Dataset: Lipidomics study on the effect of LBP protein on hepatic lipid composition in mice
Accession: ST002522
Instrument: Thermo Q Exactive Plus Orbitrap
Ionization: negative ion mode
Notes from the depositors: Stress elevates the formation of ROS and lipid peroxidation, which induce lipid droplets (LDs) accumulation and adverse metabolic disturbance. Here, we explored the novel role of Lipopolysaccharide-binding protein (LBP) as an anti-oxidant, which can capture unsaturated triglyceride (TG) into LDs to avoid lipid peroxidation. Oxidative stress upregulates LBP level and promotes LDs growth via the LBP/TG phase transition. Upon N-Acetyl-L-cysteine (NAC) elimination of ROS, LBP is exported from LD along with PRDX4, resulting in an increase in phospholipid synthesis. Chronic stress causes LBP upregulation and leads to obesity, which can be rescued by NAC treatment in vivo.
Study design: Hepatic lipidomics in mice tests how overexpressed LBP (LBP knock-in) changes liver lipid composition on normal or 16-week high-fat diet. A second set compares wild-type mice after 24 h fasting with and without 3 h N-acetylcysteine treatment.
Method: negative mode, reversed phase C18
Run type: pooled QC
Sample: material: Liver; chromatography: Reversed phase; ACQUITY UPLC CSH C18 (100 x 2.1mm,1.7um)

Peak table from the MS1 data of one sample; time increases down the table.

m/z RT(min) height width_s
925.5018 7.23 1.7e5 7
866.5504 7.23 8.3e4 14
719.4822 7.23 8.1e4 8
843.4995 7.25 1.5e5 6
903.5542 7.25 1.2e5 8
219.8436 7.25 7.2e4 21
845.5295 7.28 7.3e5 14
743.4828 7.28 4.1e5 10
652.4526 7.28 4.0e5 8
990.5435 7.28 2.4e5 7
886.5770 7.28 1.9e5 7
770.4974 7.28 1.4e5 11
913.5171 7.28 9.3e4 12
811.4673 7.28 7.6e4 6
870.5810 7.28 7.6e4 15
694.4263 7.30 3.3e5 6
664.4158 7.30 2.2e5 7
1370.7717 7.32 3.5e5 7
772.5094 7.32 2.7e5 7
852.4750 7.32 2.0e5 17
793.4987 7.32 1.9e5 13
713.3394 7.32 1.4e5 7
631.4328 7.32 1.4e5 6
728.4471 7.32 1.1e5 6
875.5448 7.32 8.9e4 7
860.5393 7.32 7.1e4 6
794.5037 7.35 6.0e5 7
918.5303 7.35 3.1e5 10
907.5321 7.35 2.1e5 8
986.5171 7.35 1.4e5 8
846.5813 7.35 1.1e5 8
688.4161 7.35 8.8e4 6
704.4468 7.37 4.8e5 7
901.5407 7.37 2.9e5 7
688.4520 7.37 2.2e5 7
838.5122 7.37 1.0e5 8
1053.5064 7.37 9.0e4 10
1120.4895 7.37 7.6e4 10
722.4564 7.37 7.2e4 8
869.5184 7.39 5.7e5 8
920.5916 7.39 1.2e5 7
813.4858 7.39 1.2e5 10
930.5653 7.39 7.4e4 7
937.5067 7.39 7.4e4 8
831.4987 7.42 8.6e5 8
933.5309 7.42 1.8e5 7
870.4471 7.42 1.3e5 7
899.4843 7.42 1.2e5 7
787.4960 7.42 9.2e4 7
732.4575 7.42 8.3e4 13
802.4601 7.44 2.7e5 6
645.5064 7.44 2.0e5 6
816.5361 7.44 2.0e5 8
1167.6933 7.44 1.8e5 7
306.9353 7.44 1.7e5 89
691.5111 7.44 8.4e4 6
754.4993 7.44 7.2e4 8
958.4994 7.47 3.7e5 7
931.4886 7.47 2.4e5 7
1151.6984 7.47 2.3e5 7
616.4582 7.47 2.1e5 12
1026.4878 7.47 1.8e5 6
999.4745 7.47 1.2e5 6
952.4801 7.47 9.9e4 6
920.4626 7.47 9.0e4 12
948.4700 7.47 8.6e4 6
229.8724 7.47 8.3e4 122
863.5006 7.49 6.3e5 7
866.5110 7.49 4.0e5 7
215.0200 7.49 1.6e5 90
853.4773 7.49 1.4e5 7
934.4962 7.49 1.1e5 12
307.0340 7.49 7.5e4 190
719.5305 7.51 7.8e5 7
837.4845 7.51 3.4e5 5
787.5213 7.51 1.4e5 7
724.4380 7.51 1.4e5 5
905.4735 7.51 1.3e5 5
215.0905 7.51 1.1e5 25
271.0053 7.51 7.9e4 17
892.5266 7.53 9.6e5 7
1017.4881 7.53 5.4e5 7
656.4507 7.53 5.3e5 5
960.5138 7.53 4.3e5 7
591.4644 7.53 2.6e5 7
758.4720 7.53 2.4e5 8
1085.4733 7.53 2.1e5 5
1028.5044 7.53 2.0e5 11
814.5139 7.53 1.8e5 11
1011.4709 7.53 1.7e5 7
220.3784 7.53 1.6e5 7
939.4725 7.53 1.2e5 6
954.4963 7.53 8.2e4 7
361.1607 7.53 7.3e4 16
821.5294 7.56 8.9e5 15
664.4156 7.56 5.1e5 7
694.4258 7.56 4.6e5 7
845.5177 7.56 2.2e5 12
855.4984 7.56 1.9e5 8
874.5443 7.56 1.3e5 7
